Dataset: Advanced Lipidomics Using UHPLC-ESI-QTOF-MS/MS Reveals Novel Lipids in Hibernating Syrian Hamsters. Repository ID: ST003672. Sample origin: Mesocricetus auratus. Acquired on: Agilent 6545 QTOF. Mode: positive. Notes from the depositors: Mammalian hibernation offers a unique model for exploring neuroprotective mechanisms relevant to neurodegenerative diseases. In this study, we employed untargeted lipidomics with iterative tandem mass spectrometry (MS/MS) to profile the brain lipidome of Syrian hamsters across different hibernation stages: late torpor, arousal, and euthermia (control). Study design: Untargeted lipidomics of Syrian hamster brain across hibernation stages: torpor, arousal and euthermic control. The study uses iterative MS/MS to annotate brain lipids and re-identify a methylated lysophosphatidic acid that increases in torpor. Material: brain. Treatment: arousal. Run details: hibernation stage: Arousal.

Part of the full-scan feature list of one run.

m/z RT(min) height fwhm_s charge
550.628 12.04 5.0e3 24 1
650.643 12.04 4.5e3 3 -
655.653 12.04 4.2e3 3 -
621.521 12.04 4.1e3 32 1
643.595 12.04 3.1e3 5 -
787.553 12.04 2.4e3 16 -
585.445 12.04 2.3e3 15 -
854.592 12.04 1.7e3 22 -
597.583 12.04 1.6e3 12 -
743.616 12.04 1.5e3 29 -
711.589 12.04 1.4e3 7 -
694.630 12.04 1.4e3 23 -
637.586 12.04 1.3e3 19 -
758.221 12.04 1.0e3 8 -
764.574 12.05 6.3e3 14 1
670.577 12.05 5.4e3 4 -
845.678 12.05 5.0e3 8 -
685.435 12.05 4.9e3 12 1
868.679 12.05 4.1e3 4 1
680.480 12.05 2.6e3 29 -
537.533 12.05 2.4e3 32 -
737.539 12.05 2.3e3 16 1
866.727 12.05 1.3e3 8 -
759.524 12.05 1.0e3 6 -
799.678 12.07 6.6e3 13 -
634.613 12.07 6.0e3 5 1
724.690 12.07 5.1e3 4 1
656.594 12.07 4.0e3 5 1
575.469 12.07 3.7e3 21 -
608.601 12.07 3.1e3 7 -
781.667 12.07 3.0e3 13 1
871.698 12.07 2.9e3 4 -
104.107 12.07 2.9e3 6 -
806.683 12.07 2.9e3 6 1
723.677 12.07 2.7e3 5 -
627.567 12.07 2.7e3 6 -
868.603 12.07 2.5e3 27 1
616.600 12.07 2.5e3 5 -
591.496 12.07 2.0e3 5 -
926.735 12.07 1.7e3 7 1
895.626 12.07 1.5e3 24 -
607.572 12.07 1.4e3 5 -
525.499 12.07 1.4e3 12 -
651.604 12.07 1.3e3 34 -
430.293 12.07 9.9e2 17 -
706.681 12.09 5.9e3 5 -
846.622 12.09 5.7e3 24 -
537.395 12.09 5.4e3 15 1
833.704 12.09 5.2e3 6 -
953.734 12.09 4.7e3 5 1
677.547 12.09 3.0e3 5 -
920.683 12.09 2.7e3 4 -
623.572 12.09 2.6e3 11 -
655.566 12.09 2.3e3 7 -
737.639 12.09 1.8e3 4 -
534.443 12.09 1.6e3 34 -
586.542 12.09 1.5e3 5 -
665.618 12.09 1.4e3 18 -
539.515 12.09 1.4e3 18 -
860.668 12.09 1.2e3 6 -
854.650 12.10 5.5e3 4 -
593.597 12.10 4.7e3 6 1
864.689 12.10 4.0e3 5 -
614.483 12.10 3.9e3 415 -
600.469 12.10 3.7e3 94 -
695.558 12.10 3.6e3 4 -
553.530 12.10 2.9e3 44 -
771.645 12.10 2.0e3 14 -
727.620 12.10 1.3e3 10 -
799.248 12.10 1.2e3 10 -
690.604 12.12 5.6e3 5 1
718.680 12.12 5.2e3 4 -
872.642 12.12 4.9e3 18 1
755.617 12.12 4.9e3 22 1
948.671 12.12 3.9e3 4 -
429.289 12.12 3.8e3 44 -
884.572 12.12 3.4e3 6 1
599.461 12.12 3.3e3 32 -
1088.834 12.12 3.0e3 7 1
457.321 12.12 3.0e3 43 -
892.662 12.12 2.9e3 6 1
770.640 12.12 2.3e3 6 -
867.737 12.12 1.7e3 31 -
410.324 12.12 1.6e3 28 -
725.604 12.12 1.4e3 33 -
444.308 12.12 1.4e3 34 -
415.274 12.12 1.3e3 42 -
395.305 12.14 5.8e3 35 -
613.476 12.14 3.6e3 25 -
674.606 12.14 2.9e3 6 -
914.733 12.14 2.6e3 4 -
910.590 12.14 1.8e3 5 -
653.548 12.14 1.7e3 11 -
862.698 12.14 1.7e3 5 -
900.566 12.14 1.5e3 4 -
831.669 12.15 5.9e3 5 -
858.703 12.15 4.3e3 5 1
579.535 12.15 4.0e3 6 -
635.500 12.15 3.6e3 4 -
858.744 12.15 2.9e3 9 -
1004.767 12.15 1.5e3 4 -
196.181 12.15 1.1e3 9 -
533.443 12.17 5.3e3 35 -
614.571 12.17 2.9e3 4 -
847.625 12.17 2.6e3 27 -
681.613 12.17 2.5e3 4 1
637.625 12.17 1.5e3 6 -
980.849 12.17 1.4e3 10 -
628.549 12.17 1.4e3 16 -
298.346 12.17 1.3e3 46 -
666.604 12.19 5.1e3 4 1
671.558 12.19 4.8e3 5 -
861.697 12.19 4.0e3 6 -
916.682 12.19 2.7e3 4 -
631.566 12.19 2.4e3 9 1
896.766 12.19 2.3e3 5 1
163.968 12.19 2.2e3 145 -
848.649 12.19 1.4e3 7 -
688.520 12.19 1.3e3 421 -
339.289 12.19 1.3e3 5 -
616.585 12.19 1.2e3 4 -
577.519 12.19 1.1e3 4 -
636.632 12.19 1.0e3 7 -
629.502 12.19 9.6e2 78 -
403.234 12.19 9.3e2 168 -
603.532 12.20 5.8e3 5 1
622.613 12.20 5.7e3 4 -
644.596 12.20 4.3e3 4 -
598.577 12.20 3.8e3 5 -
599.575 12.20 2.6e3 4 -
563.541 12.20 1.5e3 5 -
657.610 12.20 1.4e3 5 -
890.585 12.20 1.2e3 29 -
881.750 12.20 8.4e2 7 -
551.542 12.22 2.2e3 19 1
607.568 12.22 1.5e3 10 -
875.266 12.22 1.5e3 13 -
776.652 12.24 4.3e3 8 1
869.668 12.24 3.6e3 4 -
860.715 12.24 3.2e3 4 1
934.691 12.24 3.2e3 4 -
697.612 12.24 3.1e3 14 1
824.651 12.24 2.3e3 6 -
785.665 12.24 1.6e3 10 -
783.679 12.24 1.3e3 21 -
119.089 12.24 9.4e2 67 -
840.572 12.24 8.2e2 6 -
772.621 12.25 6.1e3 5 1
842.711 12.25 5.5e3 4 1
824.704 12.25 3.9e3 6 -
799.643 12.25 3.1e3 5 -
841.717 12.25 2.9e3 9 -
811.607 12.25 2.7e3 4 -
794.603 12.25 2.3e3 5 -
656.584 12.25 2.1e3 12 -
657.585 12.25 1.5e3 7 -
816.584 12.25 1.4e3 4 -
883.734 12.25 1.3e3 4 -
768.675 12.25 9.3e2 8 -
1030.783 12.27 4.5e3 4 -
1072.840 12.27 4.1e3 5 -
1074.851 12.27 1.8e3 4 -
991.936 12.27 1.2e3 33 -
761.589 12.27 9.3e2 17 -
1056.800 12.29 3.3e3 4 1
589.532 12.29 2.7e3 15 1
840.719 12.29 1.8e3 11 -
754.675 12.29 1.6e3 5 -
607.612 12.29 1.1e3 33 -
1050.768 12.29 9.9e2 4 -
928.747 12.30 4.5e3 6 1
818.662 12.30 4.5e3 7 1
866.661 12.30 4.0e3 6 1
892.676 12.30 2.6e3 6 1
568.563 12.30 2.4e3 10 -
652.648 12.30 2.3e3 11 -
1050.855 12.30 1.4e3 4 -
876.715 12.30 1.4e3 4 -
566.566 12.30 1.2e3 24 -
935.722 12.30 1.1e3 4 -
1087.798 12.30 9.4e2 9 -
672.626 12.32 3.6e3 4 -
682.680 12.32 3.3e3 4 -
848.693 12.32 2.6e3 4 -
674.610 12.32 2.2e3 4 1
809.698 12.32 2.1e3 24 1
826.706 12.32 1.6e3 9 -
190.126 12.32 1.1e3 86 -
654.603 12.32 9.3e2 5 -
1064.835 12.34 6.5e3 4 1
1006.783 12.34 4.3e3 4 -
1055.296 12.34 3.8e3 4 1
1054.297 12.34 3.6e3 5 -
684.627 12.34 2.1e3 4 -
662.642 12.34 2.0e3 4 -
752.719 12.34 1.7e3 7 -
129.110 12.34 9.1e2 12 -
419.351 12.34 8.0e2 6 -
1032.797 12.35 4.4e3 6 1
982.783 12.35 2.8e3 4 1
